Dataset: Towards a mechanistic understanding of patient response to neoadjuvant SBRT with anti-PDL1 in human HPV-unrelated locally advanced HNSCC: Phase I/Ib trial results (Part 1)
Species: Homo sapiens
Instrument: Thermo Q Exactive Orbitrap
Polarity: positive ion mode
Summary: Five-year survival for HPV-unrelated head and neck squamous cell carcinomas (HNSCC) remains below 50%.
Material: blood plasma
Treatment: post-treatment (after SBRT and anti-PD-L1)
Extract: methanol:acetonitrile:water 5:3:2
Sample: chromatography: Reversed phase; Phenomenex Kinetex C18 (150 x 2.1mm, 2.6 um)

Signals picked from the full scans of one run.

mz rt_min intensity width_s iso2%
186.131 2.52 7.1e3 5 -
136.076 2.53 1.3e4 3 -
184.957 2.53 8.1e3 4 -
654.331 2.53 1.2e5 2 -
637.305 2.53 5.6e4 2 -
659.286 2.53 3.8e4 2 -
682.362 2.53 2.0e4 2 -
279.232 2.53 1.9e4 2 -
811.667 2.53 1.7e4 26 -
346.308 2.53 1.6e4 3 -
814.686 2.53 1.0e4 3 -
132.066 2.53 8.7e3 6 -
132.987 2.54 1.4e4 36 -
595.136 2.54 7.5e3 4 -
115.070 2.54 6.5e3 3 -
136.022 2.55 1.1e4 10 -
228.232 2.56 2.3e4 4 -
548.300 2.56 1.9e4 2 -
96.922 2.56 1.5e4 25 -
156.042 2.56 1.1e4 3 -
132.003 2.56 1.0e4 2 -
100.113 2.56 9.4e3 2 -
179.129 2.56 8.5e3 2 -
86.085 2.57 8.0e3 5 -
101.108 2.58 1.5e4 22 -
122.084 2.58 9.9e3 5 -
136.076 2.58 1.5e4 5 -
159.113 2.58 1.5e4 14 -
241.074 2.58 1.1e4 8 -
119.082 2.58 1.1e4 23 -
841.527 2.58 9.3e3 2 -
797.585 2.58 8.9e3 10 -
130.098 2.58 8.3e3 4 -
75.064 2.59 1.1e4 31 -
675.676 2.60 2.5e5 4 11
340.348 2.60 1.3e5 5 -
874.515 2.60 3.3e4 2 -
480.308 2.60 1.3e4 7 -
194.140 2.60 1.1e4 4 -
321.315 2.60 2.2e4 4 -
595.136 2.60 9.5e3 9 -
160.080 2.60 9.3e3 7 -
169.072 2.60 8.9e3 3 -
66.035 2.61 1.2e4 24 -
86.072 2.61 7.9e3 5 -
126.074 2.61 7.7e3 3 -
74.061 2.62 2.6e5 15 -
746.569 2.62 2.0e5 13 -
734.569 2.62 1.5e5 11 -
808.582 2.62 1.5e5 13 20
758.569 2.62 1.1e5 12 -
703.574 2.62 9.3e4 7 13
732.553 2.62 8.4e4 9 -
774.599 2.62 7.7e4 9 -
720.553 2.62 6.4e4 12 -
780.552 2.62 6.2e4 13 -
90.977 2.62 5.7e4 19 -
768.551 2.62 5.6e4 16 -
756.551 2.62 5.0e4 13 -
217.104 2.62 4.5e4 5 -
360.323 2.62 3.6e4 5 -
156.042 2.62 3.0e4 3 -
512.415 2.62 3.0e4 2 -
840.525 2.62 2.7e4 6 -
556.441 2.62 2.7e4 2 -
812.615 2.62 2.7e4 9 -
468.389 2.62 2.6e4 4 -
83.040 2.62 2.5e4 10 -
879.470 2.62 2.4e4 2 -
240.232 2.62 2.1e4 6 -
85.068 2.62 1.9e4 6 -
785.651 2.62 1.6e4 8 -
360.362 2.62 1.5e4 3 -
702.213 2.62 1.4e4 5 -
600.467 2.62 1.3e4 2 -
281.165 2.62 1.3e4 14 -
312.326 2.62 1.2e4 2 -
684.202 2.62 1.1e4 6 -
850.552 2.62 1.0e4 5 -
228.196 2.62 9.7e3 6 -
158.056 2.62 9.6e3 10 -
391.284 2.62 9.2e3 7 -
132.066 2.62 8.9e3 10 -
804.550 2.62 9.7e4 17 -
772.584 2.62 7.6e4 13 -
748.584 2.62 7.2e4 13 -
806.566 2.62 4.0e4 14 -
725.556 2.62 2.7e4 7 -
424.363 2.62 2.6e4 3 -
610.183 2.62 2.0e4 7 -
83.082 2.62 1.8e4 2 -
798.539 2.62 1.7e4 10 -
121.975 2.62 1.7e4 14 -
675.543 2.62 1.6e4 7 -
862.509 2.62 1.5e4 10 -
783.068 2.62 1.5e4 6 -
866.539 2.62 1.4e4 16 -
81.018 2.62 1.3e4 23 -
744.552 2.62 1.3e4 9 -
752.557 2.62 1.2e4 5 -
156.065 2.62 1.1e4 36 -
226.216 2.62 1.0e4 5 -
103.087 2.62 9.2e3 10 -
213.142 2.62 8.7e3 7 -
100.113 2.63 1.1e4 12 -
192.100 2.63 6.7e3 4 -
146.980 2.64 1.3e5 23 -
146.117 2.64 5.4e4 7 -
108.081 2.64 3.3e4 7 -
380.337 2.64 2.4e4 3 -
236.998 2.64 1.8e4 29 -
336.310 2.64 1.7e4 5 -
136.112 2.64 1.4e4 4 -
793.557 2.64 1.2e4 16 -
830.565 2.64 1.1e4 25 -
776.606 2.64 8.2e3 4 -
174.128 2.64 7.0e3 5 -
374.098 2.64 1.1e4 8 -
160.097 2.64 9.2e3 30 -
281.051 2.64 8.9e3 3 -
84.045 2.65 2.2e5 33 -
129.046 2.65 1.6e4 31 -
796.075 2.65 1.4e4 13 -
136.076 2.65 1.3e4 3 -
69.071 2.65 1.0e4 19 -
102.068 2.65 6.9e3 7 -
430.389 2.66 7.8e4 5 -
754.535 2.66 2.1e4 15 -
750.542 2.66 9.7e3 9 -
814.686 2.66 8.8e3 5 -
130.098 2.66 7.6e3 4 -
83.081 2.67 2.6e4 4 -
158.964 2.67 1.2e4 25 -
377.326 2.67 8.9e3 6 -
110.084 2.67 1.1e4 14 -
162.077 2.67 8.9e3 7 -
226.216 2.67 8.5e3 3 -
116.046 2.67 7.9e3 15 -
116.053 2.67 7.3e3 3 -
133.061 2.68 1.8e4 9 -
179.056 2.68 7.2e3 5 -
391.284 2.68 6.3e3 6 -
82.639 2.69 2.9e4 6 -
428.373 2.69 1.9e4 6 -
76.059 2.69 1.1e4 5 -
106.050 2.69 1.1e4 9 -
166.086 2.69 1.1e4 17 -
89.060 2.69 9.0e3 4 -
394.352 2.69 3.7e4 8 -
350.326 2.69 3.2e4 8 -
570.457 2.69 1.5e4 8 -
136.076 2.69 1.3e4 2 -
399.308 2.69 9.6e3 5 -
435.395 2.69 8.9e3 2 -
390.111 2.70 1.2e4 6 -
189.077 2.70 1.1e4 6 -
269.211 2.70 1.1e4 3 -
297.242 2.70 9.5e3 2 -
109.064 2.70 9.0e3 4 -
127.062 2.70 7.7e3 5 -
169.145 2.70 7.2e3 6 -
526.431 2.71 1.8e4 8 -
355.282 2.71 1.5e4 10 -
614.483 2.71 1.1e4 4 -
227.104 2.71 7.1e3 3 -
482.405 2.71 2.6e4 10 -
443.334 2.71 1.0e4 4 -
207.033 2.71 9.0e3 3 -
124.076 2.71 7.9e3 6 -
228.232 2.71 7.2e3 3 -
554.175 2.73 1.2e5 2 25
438.378 2.73 3.7e4 9 -
281.247 2.73 2.0e4 7 -
333.300 2.73 1.4e4 9 -
702.212 2.73 1.1e4 6 -
429.089 2.73 7.9e3 3 -
196.119 2.73 8.4e3 3 -
669.175 2.73 7.6e3 2 -
156.102 2.73 7.1e3 5 -
182.081 2.73 6.9e3 4 -
83.040 2.75 2.1e4 4 -
267.268 2.75 9.5e3 5 -
155.107 2.75 8.5e3 5 -
282.279 2.75 6.2e3 3 -
744.552 2.76 1.1e4 10 -
841.528 2.76 8.1e3 6 -
82.639 2.77 1.5e4 4 -
206.058 2.78 8.3e3 5 -
245.114 2.78 7.9e3 4 -
115.076 2.78 1.1e4 24 -
192.101 2.78 9.7e3 9 -
114.043 2.78 7.7e3 3 -
67.030 2.78 7.2e3 3 -
123.043 2.78 6.1e3 6 -
269.226 2.80 6.1e4 2 -
705.581 2.80 1.1e4 7 -
813.618 2.80 8.3e3 4 -
724.526 2.80 1.2e4 6 -
178.097 2.80 9.7e3 5 -
147.079 2.80 9.0e3 3 -
